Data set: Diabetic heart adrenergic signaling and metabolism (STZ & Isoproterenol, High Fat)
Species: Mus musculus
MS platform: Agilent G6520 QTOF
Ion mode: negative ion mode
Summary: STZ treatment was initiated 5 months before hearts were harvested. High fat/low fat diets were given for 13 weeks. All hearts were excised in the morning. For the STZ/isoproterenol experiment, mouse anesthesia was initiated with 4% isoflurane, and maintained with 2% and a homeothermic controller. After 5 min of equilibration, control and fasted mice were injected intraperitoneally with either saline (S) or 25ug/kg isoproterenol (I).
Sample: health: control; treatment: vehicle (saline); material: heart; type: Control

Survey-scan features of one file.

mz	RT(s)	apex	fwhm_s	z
822.537	406	1.1e3	7	-
381.359	406	9.1e2	38	-
208.058	406	9.0e2	8	-
242.069	408	1.9e3	70	-
309.264	408	1.2e3	25	-
876.538	410	1.3e3	35	-
804.522	410	1.1e3	8	-
880.548	410	9.5e2	18	-
846.586	411	1.9e3	85	1
146.017	411	9.9e2	8	-
753.441	411	9.7e2	13	-
762.496	412	1.1e3	8	-
380.075	413	1.0e3	5	-
851.550	414	3.7e3	75	-
645.282	414	2.3e3	41	1
828.528	414	1.6e3	110	-
874.560	415	1.3e3	43	1
852.545	416	3.4e3	87	-
812.509	417	1.7e3	68	1
726.472	418	8.9e2	10	-
845.545	420	3.2e3	96	-
853.545	420	1.6e3	74	-
129.085	420	1.4e3	20	-
846.565	421	1.6e3	6	-
876.556	421	1.4e3	10	-
309.209	421	1.2e3	10	-
644.271	422	2.3e3	33	-
175.085	422	2.1e3	13	-
238.015	422	1.9e3	46	-
292.062	422	1.0e3	40	-
829.528	422	8.9e2	67	-
181.061	423	3.2e3	46	-
164.063	423	8.0e2	26	-
285.089	424	2.6e3	11	1
208.057	424	1.6e3	16	-
763.496	424	1.1e3	8	-
672.448	425	1.0e3	21	-
163.032	425	9.7e2	38	-
465.146	425	8.6e2	6	-
623.290	425	8.0e2	25	-
822.544	426	1.6e3	29	-
806.525	426	1.0e3	10	-
753.464	426	8.4e2	5	-
145.079	427	3.3e3	20	-
769.514	427	1.0e3	13	-
170.998	428	1.2e3	40	-
763.508	428	1.0e3	17	-
882.505	428	8.0e2	13	-
202.040	429	1.6e3	50	-
878.562	430	2.6e3	67	1
679.227	430	1.3e3	33	-
381.360	430	9.6e2	41	-
874.559	430	9.6e2	18	-
171.127	430	8.0e2	24	-
756.526	431	2.9e3	74	1
173.085	431	2.3e3	30	-
854.523	431	2.2e3	62	1
271.092	431	1.2e3	16	-
211.071	432	2.1e3	17	-
329.231	432	1.8e3	55	-
887.590	432	1.2e3	53	-
407.142	432	1.1e3	58	1
698.464	433	2.4e3	74	1
601.303	433	1.9e3	24	-
208.061	433	1.1e3	7	-
677.225	434	2.6e3	35	-
797.512	434	1.1e3	25	-
958.214	434	8.1e2	11	-
641.250	435	1.6e3	24	1
772.499	435	1.4e3	94	-
697.459	436	3.7e3	76	-
880.536	436	1.7e3	35	-
657.252	436	1.1e3	19	-
876.545	436	1.0e3	15	-
726.484	436	8.7e2	19	-
671.446	437	1.8e3	76	-
271.089	437	1.5e3	62	-
309.208	437	1.3e3	15	1
678.230	437	1.0e3	20	-
771.492	438	3.8e3	83	-
795.508	438	3.4e3	75	-
789.508	438	1.9e3	141	-
171.126	438	1.0e3	17	-
159.094	439	3.0e3	18	-
855.523	439	1.1e3	15	-
724.478	439	9.9e2	71	-
331.252	439	8.8e2	23	-
814.516	440	1.1e3	86	-
289.048	440	9.6e2	41	-
329.237	441	1.5e3	7	-
726.478	441	9.6e2	14	-
778.531	441	8.3e2	30	-
727.503	441	8.2e2	17	-
139.977	442	2.6e3	35	-
1159.959	442	9.3e2	449	-
693.426	443	1.1e3	71	-
359.104	444	1.0e3	107	-
824.539	445	2.2e3	46	-
821.529	445	1.7e3	40	-
699.466	445	9.3e2	43	-
782.539	448	1.2e3	62	-
672.451	448	8.4e2	44	-
597.281	449	4.5e3	20	1
880.548	449	1.6e3	31	-
620.572	449	1.4e3	13	-
202.042	449	1.1e3	15	-
479.159	449	1.0e3	65	1
846.576	450	1.9e3	72	-
253.206	450	1.4e3	97	-
157.079	450	1.2e3	26	-
796.511	450	1.1e3	51	-
653.227	450	7.9e2	31	1
769.522	451	1.2e3	61	-
620.578	451	1.1e3	80	-
258.909	451	9.6e2	33	-
176.036	452	1.4e3	165	-
309.209	452	1.4e3	42	-
309.263	452	1.2e3	69	-
827.533	454	1.7e3	39	-
617.252	454	9.5e2	27	1
838.525	454	8.1e2	30	-
211.071	455	2.1e3	117	-
157.112	455	1.2e3	25	-
768.520	456	3.5e3	206	-
407.142	456	1.1e3	52	-
825.540	456	1.1e3	35	-
855.534	456	9.5e2	26	-
856.517	457	1.0e3	50	-
885.517	458	2.0e3	99	1
822.545	458	1.6e3	59	-
271.091	458	9.9e2	9	-
832.475	458	9.7e2	8	-
776.525	459	4.3e3	181	-
173.096	459	2.3e3	14	-
329.234	459	1.7e3	25	-
483.100	460	1.6e3	56	1
791.523	460	1.1e3	22	-
171.127	460	9.4e2	6	-
847.590	460	9.3e2	43	-
726.484	460	8.7e2	42	-
802.535	461	1.5e3	83	-
258.910	461	1.1e3	35	-
208.062	461	9.4e2	44	-
331.254	461	8.7e2	9	-
780.516	461	8.2e2	76	1
331.251	462	1.0e3	14	-
571.271	463	3.5e3	20	1
154.939	463	1.4e3	36	-
823.547	463	9.3e2	89	-
142.046	463	9.3e2	10	-
165.047	464	1.5e3	7	-
120.036	465	1.8e3	16	-
172.949	465	1.7e3	149	-
800.523	465	1.6e3	77	-
832.490	465	1.0e3	26	-
814.524	465	9.5e2	12	-
164.027	466	1.3e3	14	-
134.054	467	1.9e3	12	-
723.472	467	1.5e3	68	-
442.120	467	1.3e3	59	-
796.515	467	1.1e3	22	1
830.488	468	1.4e3	27	1
136.002	468	1.0e3	16	-
479.160	468	1.0e3	26	-
122.961	468	9.8e2	65	-
115.070	469	4.3e3	15	-
599.215	469	2.1e3	50	-
761.516	469	1.0e3	19	-
247.034	470	1.0e3	24	-
596.506	471	3.5e3	41	1
282.240	471	1.5e3	46	-
227.194	471	1.2e3	13	-
328.222	471	8.3e2	31	-
806.528	472	1.3e3	11	-
537.490	473	3.3e3	43	1
443.116	473	1.6e3	60	1
203.094	473	8.0e2	41	-
172.090	474	1.2e3	14	-
359.104	474	8.9e2	25	-
738.484	475	1.2e3	61	-
201.137	475	8.2e2	9	-
835.497	476	1.7e3	50	-
331.253	476	1.2e3	18	-
778.537	476	9.0e2	34	-
248.964	476	8.8e2	59	-
285.092	478	2.2e3	31	-
271.087	478	1.1e3	14	-
1112.954	479	1.2e3	277	-
157.042	479	1.1e3	16	-
800.521	480	1.4e3	9	-
854.552	480	1.3e3	13	-
803.536	480	9.2e2	68	-
656.553	481	2.1e3	66	-
170.075	481	1.5e3	17	-
856.528	481	9.9e2	14	-
541.120	481	9.3e2	18	-
658.554	481	8.8e2	77	1
682.568	481	8.7e2	60	-
514.267	482	3.4e3	17	1
804.532	482	3.2e3	53	-
